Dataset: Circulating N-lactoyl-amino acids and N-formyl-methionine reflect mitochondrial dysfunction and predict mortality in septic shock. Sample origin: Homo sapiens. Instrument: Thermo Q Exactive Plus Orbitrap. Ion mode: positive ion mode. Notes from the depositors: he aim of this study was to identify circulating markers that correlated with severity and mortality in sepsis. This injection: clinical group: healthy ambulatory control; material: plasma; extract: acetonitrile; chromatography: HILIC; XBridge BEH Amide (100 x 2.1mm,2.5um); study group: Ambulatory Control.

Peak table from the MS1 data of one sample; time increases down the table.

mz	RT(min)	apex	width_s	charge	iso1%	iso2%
533.110	4.32	1.2e5	5	-	-	-
209.056	4.32	9.8e4	6	-	-	-
177.069	4.32	9.6e4	17	-	-	-
277.104	4.32	8.2e4	5	-	-	-
174.112	4.32	8.1e4	11	-	-	-
93.065	4.32	4.2e4	26	-	-	-
560.306	4.32	4.1e4	6	-	-	-
263.139	4.34	9.3e5	5	1	17	-
276.181	4.34	8.2e5	6	1	13	-
137.069	4.34	4.3e5	10	-	-	-
473.064	4.34	3.5e5	6	1	17	-
495.046	4.34	1.5e5	6	-	-	-
147.047	4.34	1.5e5	6	-	-	-
160.043	4.34	9.0e4	6	-	-	-
305.014	4.34	8.6e4	5	-	-	-
480.186	4.34	8.2e4	8	-	-	-
162.022	4.34	8.2e4	6	-	-	-
96.081	4.34	7.7e4	6	-	-	-
203.116	4.34	7.5e4	8	-	-	-
553.004	4.34	7.4e4	5	-	-	-
285.121	4.34	5.7e4	5	-	-	-
225.098	4.34	4.3e4	5	-	-	-
244.064	4.36	2.5e5	5	-	-	-
258.074	4.36	2.5e5	5	-	-	-
215.064	4.36	2.3e5	7	-	-	-
546.255	4.36	5.3e4	5	-	-	-
288.181	4.36	4.8e4	18	-	-	-
246.108	4.39	1.1e6	6	1	10	-
413.017	4.39	4.7e5	7	1	10	-
104.992	4.39	3.1e5	30	-	-	-
434.999	4.39	1.6e5	8	-	-	-
159.113	4.39	1.6e5	7	-	-	-
381.106	4.39	9.1e4	5	-	-	-
134.118	4.39	8.3e4	22	-	-	-
188.128	4.39	7.9e4	12	-	-	-
202.109	4.39	7.7e4	8	-	-	-
304.161	4.39	6.9e4	5	-	-	-
253.101	4.39	4.7e4	5	-	-	-
428.992	4.39	4.7e4	5	-	-	-
110.060	4.39	4.4e4	11	-	-	-
244.968	4.39	4.4e4	8	-	-	-
123.055	4.39	4.2e4	19	-	-	-
100.076	4.41	8.0e5	6	1	5	-
88.076	4.41	4.2e5	68	-	-	-
228.994	4.41	3.3e5	10	-	-	-
220.108	4.41	3.0e5	32	1	13	-
223.169	4.41	1.6e5	6	-	-	-
268.090	4.41	1.5e5	7	-	-	-
243.134	4.41	1.3e5	6	-	-	-
305.086	4.41	9.8e4	4	-	-	-
492.958	4.41	7.5e4	6	-	-	-
279.134	4.41	7.1e4	8	-	-	-
439.193	4.41	6.5e4	6	-	-	-
240.084	4.41	5.5e4	7	-	-	-
277.090	4.41	5.5e4	5	-	-	-
135.044	4.41	4.7e4	7	-	-	-
418.048	4.41	4.7e4	7	-	-	-
129.055	4.41	4.6e4	6	-	-	-
632.400	4.41	4.1e4	7	-	-	-
221.092	4.43	1.0e6	6	-	-	-
243.074	4.43	4.1e5	6	-	-	-
173.129	4.43	1.4e5	7	-	-	-
382.071	4.43	1.4e5	6	-	-	-
130.080	4.43	1.3e5	6	-	-	-
282.133	4.43	1.0e5	5	-	-	-
265.056	4.43	1.0e5	5	-	-	-
171.113	4.43	1.0e5	6	-	-	-
237.087	4.43	8.5e4	7	-	-	-
269.150	4.43	6.9e4	6	-	-	-
175.087	4.43	6.6e4	10	-	-	-
259.048	4.43	6.0e4	5	-	-	-
154.084	4.43	6.0e4	5	-	-	-
440.030	4.43	5.4e4	5	-	-	-
200.092	4.43	5.1e4	10	-	-	-
221.045	4.45	7.9e5	7	1	5	-
199.063	4.45	7.4e5	6	-	-	-
80.050	4.45	5.4e5	13	-	-	-
174.050	4.45	2.2e5	6	-	-	-
329.142	4.45	1.4e5	6	-	-	-
234.024	4.45	1.3e5	8	-	-	-
158.081	4.45	1.3e5	7	-	-	-
115.075	4.45	9.9e4	5	-	-	-
275.124	4.45	9.8e4	6	-	-	-
237.019	4.45	9.6e4	6	-	-	-
297.106	4.45	9.2e4	7	-	-	-
82.065	4.45	7.5e4	6	-	-	-
197.078	4.45	6.0e4	5	-	-	-
127.050	4.45	5.6e4	25	-	-	-
130.137	4.45	5.2e4	5	-	-	-
348.238	4.45	4.2e4	5	-	-	-
152.068	4.47	3.6e5	6	-	-	-
130.092	4.47	2.6e5	5	-	-	-
130.091	4.47	1.9e5	5	-	-	-
215.103	4.47	1.0e5	6	-	-	-
156.065	4.47	1.0e5	12	-	-	-
392.095	4.47	7.0e4	7	-	-	-
170.078	4.47	6.4e4	6	-	-	-
408.069	4.47	5.9e4	6	-	-	-
130.069	4.47	5.5e4	11	-	-	-
168.042	4.47	5.1e4	8	-	-	-
